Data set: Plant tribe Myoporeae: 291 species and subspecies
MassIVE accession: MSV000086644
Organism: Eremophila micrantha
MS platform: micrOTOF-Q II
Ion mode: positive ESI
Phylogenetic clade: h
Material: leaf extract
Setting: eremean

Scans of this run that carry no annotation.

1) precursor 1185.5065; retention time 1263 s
593.272=100
594.275=50
595.288=12
591.267=5
593.492=4
592.263=3
594.453=3
593.572=2

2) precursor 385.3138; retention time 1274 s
117.055=100
283.097=14
61.029=10
57.034=6
83.084=5
99.048=4
75.042=4
118.058=4
97.099=3
71.086=3
149.124=3
109.104=2
69.070=2

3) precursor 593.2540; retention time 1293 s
533.260=100
185.147=73
175.110=69

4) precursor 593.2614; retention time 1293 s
533.247=100
145.097=66
533.325=57
535.236=47
565.261=44

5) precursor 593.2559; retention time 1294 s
533.247=100
534.279=32

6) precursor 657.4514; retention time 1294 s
603.435=100
604.444=54
301.213=36
273.219=31
596.168=25
597.152=17
255.213=16
285.225=16
319.235=15
257.224=12
274.231=11
596.235=10
302.221=10
201.164=9
145.102=9
605.456=9
231.154=9
597.233=8
131.093=7
267.207=7
159.112=7
303.232=7

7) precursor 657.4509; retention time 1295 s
603.443=100
604.439=54
301.215=35
273.219=34
255.209=24
285.217=23
596.165=12
319.222=11
131.085=10
302.231=10
605.453=9
257.232=9
145.099=8
621.462=7
267.223=7
201.167=6
199.155=5
256.210=5
133.096=5
171.113=5
586.438=5
605.542=5

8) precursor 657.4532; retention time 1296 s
603.440=100
604.442=46
301.213=37
273.221=30
285.219=28
255.208=18
257.227=13
319.223=12
145.101=11
274.222=10
302.222=9
621.443=7
605.449=7
597.166=6
109.102=5
199.143=5
187.146=5
303.220=5
131.089=4
286.225=4
596.177=4
256.221=4

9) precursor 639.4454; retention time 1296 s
603.443=100
301.212=77
273.219=65
257.227=56
604.440=55
145.100=37
285.216=36
131.082=34
255.213=31
245.149=25
286.223=24
201.165=22
302.215=22
69.071=20
149.070=16
604.524=15
229.197=15
258.238=14
109.103=13
621.540=12
133.094=12
159.113=12

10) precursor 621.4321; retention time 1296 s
603.439=100
604.442=46
273.217=40
257.230=34
285.224=32
301.217=31
255.211=26
145.101=17
286.224=16
201.160=13
605.450=13
109.101=11
274.237=10
302.218=9
245.158=9
283.200=9
147.115=8
175.177=8
585.441=8
202.166=8
199.149=8
256.219=7

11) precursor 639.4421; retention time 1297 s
603.436=100
273.219=80
285.219=58
255.209=53
257.226=45
301.223=44
145.099=33
604.459=32
109.103=24
267.211=23
201.157=21
199.154=17
159.116=17
131.083=15
161.131=13
123.117=12
302.225=12
256.218=12
147.140=12
127.129=11
621.465=11
149.062=11

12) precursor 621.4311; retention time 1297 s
603.436=100
604.442=55
301.215=51
285.220=47
255.210=39
273.221=36
257.226=34
145.101=18
302.221=14
131.083=13
605.448=12
258.229=12
274.221=11
201.159=10
161.133=10
286.228=9
187.156=9
105.069=8
229.193=7
267.211=7
256.212=7
135.120=7

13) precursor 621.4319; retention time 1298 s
603.443=100
604.443=44
273.220=37
285.221=36
257.226=34
301.215=32
255.212=21
201.164=15
145.103=13
131.085=11
605.443=9
274.222=8
105.068=7
149.061=7
256.211=7
286.227=7
121.098=7
187.149=6
159.115=6
302.225=6
171.117=6
585.424=6

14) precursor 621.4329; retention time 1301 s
603.438=100
604.433=58
285.218=48
273.222=39
257.224=28
301.217=27
255.211=24
267.203=16
145.100=15
201.159=14
302.221=12
159.116=11
605.443=10
199.148=10
215.141=10
131.084=9
109.103=8
274.223=8
163.137=8
187.143=7
286.222=7
95.085=6

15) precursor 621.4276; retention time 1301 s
603.438=100
273.218=56
285.221=52
604.449=48
257.228=37
301.211=31
255.212=28
145.102=21
605.454=17
95.084=13
175.146=12
258.226=11
109.103=11
274.216=11
105.069=10
585.422=10
201.161=9
256.219=9
229.157=9
302.218=8
199.155=8
171.112=8

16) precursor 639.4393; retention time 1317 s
273.223=100
257.230=81
301.216=69
255.210=58
256.209=46
245.149=45
149.056=41
285.218=31
145.118=29
157.096=29
69.073=28
203.181=27
105.070=27
109.101=27
233.155=26
305.236=26
177.189=25
603.424=24
67.061=24

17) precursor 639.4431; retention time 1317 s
273.218=100
301.212=64
274.218=38
302.220=35
257.225=34
161.135=33
131.076=29
621.443=27
245.155=25
283.206=23
285.221=22
187.146=22
246.164=22
255.206=20
299.244=20
123.119=19
179.096=19
622.446=19
604.440=18
256.227=17
177.128=17
300.201=16

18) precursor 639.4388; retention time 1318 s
273.220=100
301.220=74
255.212=62
131.083=47
285.226=46
127.112=43
621.458=37
257.216=36
177.092=28
302.226=25
620.793=22
283.197=22
229.155=21
95.084=21
604.476=21
205.151=21
274.240=20
145.101=20
192.107=19
159.118=19
287.206=19
201.163=18

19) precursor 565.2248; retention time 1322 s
521.275=100
503.243=92
387.784=87
111.113=77
95.081=70
388.785=67
504.259=67
506.244=64
522.256=64
252.205=57

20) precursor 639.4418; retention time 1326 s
301.216=100
273.223=80
255.210=63
274.224=52
285.218=48
257.225=47
319.224=41
145.102=33
159.114=32
201.162=26
161.136=26
133.104=23
301.274=23
205.120=23
302.201=22
95.083=22
163.075=22
191.105=21
621.516=21
105.067=20
302.247=20
303.220=19

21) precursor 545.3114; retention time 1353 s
321.109=100
217.049=23
322.109=17
283.101=17
323.134=16
528.311=10
271.095=10
193.046=8
527.417=8
410.288=7
131.047=7
527.310=7
109.098=7
339.124=6
147.121=6
487.314=6
324.126=6
525.341=6
297.107=5
323.813=5

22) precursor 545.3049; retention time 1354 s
321.112=100
283.098=35
322.116=24
323.126=16
527.313=12
271.086=12
217.050=10
339.139=10
297.114=10
487.249=9
423.236=9
219.076=8
179.030=8
324.112=8
217.190=8
147.113=7
269.168=7
131.046=6
109.102=6
123.111=6
146.134=6
487.303=6

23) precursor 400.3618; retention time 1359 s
62.060=100
382.369=57
88.039=30
383.375=20
70.028=14
364.364=14
365.334=14
97.099=12
69.068=11
303.291=10
83.085=8
71.085=8
109.099=8
121.097=7
111.116=7
165.160=6
213.154=6
398.237=5
364.426=5
193.186=5
321.329=5

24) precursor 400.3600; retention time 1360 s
382.365=100
62.059=76
88.039=38
383.379=22
97.100=20
70.029=20
365.344=19
364.364=13
71.082=13
85.101=11
69.069=10
81.070=10
98.103=10
111.122=9
79.071=9
67.056=8
366.331=7
82.076=7
149.136=6
303.295=5
107.082=5
121.099=5

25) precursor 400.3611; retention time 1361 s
62.059=100
382.366=78
88.039=40
383.368=18
70.029=17
83.088=16
121.099=15
365.349=13
364.352=13
69.073=13
71.084=13
97.103=10
109.101=10
384.361=10
123.118=8
149.131=8
135.116=7
366.342=7
111.121=6
303.298=6
153.125=6
398.239=5

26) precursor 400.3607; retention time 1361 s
382.368=100
62.060=95
88.039=46
383.369=32
97.103=19
83.085=19
364.358=17
95.087=14
365.339=14
109.101=14
121.104=13
70.028=13
69.069=13
135.116=11
111.116=11
85.100=9
81.069=9
303.304=9
71.085=9
149.133=8
366.353=7
125.129=7

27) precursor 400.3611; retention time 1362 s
62.060=100
382.368=90
88.039=35
383.367=27
69.069=21
83.084=19
364.357=17
121.100=15
365.339=14
97.102=12
70.029=9
71.084=9
85.103=9
81.071=9
135.118=8
111.115=7
107.086=7
384.384=6
111.084=6
303.330=5
366.343=5
123.114=5

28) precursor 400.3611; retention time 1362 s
382.366=100
62.061=97
383.367=38
88.039=36
365.343=22
97.100=19
83.086=17
135.119=14
364.362=14
121.102=12
81.069=11
366.353=11
95.085=10
85.099=9
70.032=7
71.085=7
109.101=6
111.078=6
69.067=6
97.065=5
111.116=5
67.052=5

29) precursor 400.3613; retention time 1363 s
382.365=100
62.060=92
88.039=36
383.368=32
364.359=24
365.348=22
70.028=16
97.101=14
83.085=13
81.067=12
69.071=11
121.098=10
135.113=9
71.084=8
95.084=7
107.083=7
111.119=6
123.119=6
89.042=6
149.132=6
321.308=6
163.143=5

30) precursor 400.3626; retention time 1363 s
62.060=100
382.367=74
88.038=37
383.371=19
83.084=18
365.338=15
364.361=15
97.101=14
135.118=11
70.028=11
69.069=10
85.101=9
95.086=7
366.335=7
384.376=6
81.069=6
149.137=6
93.068=5
321.314=5
107.090=4
303.309=4
111.121=4
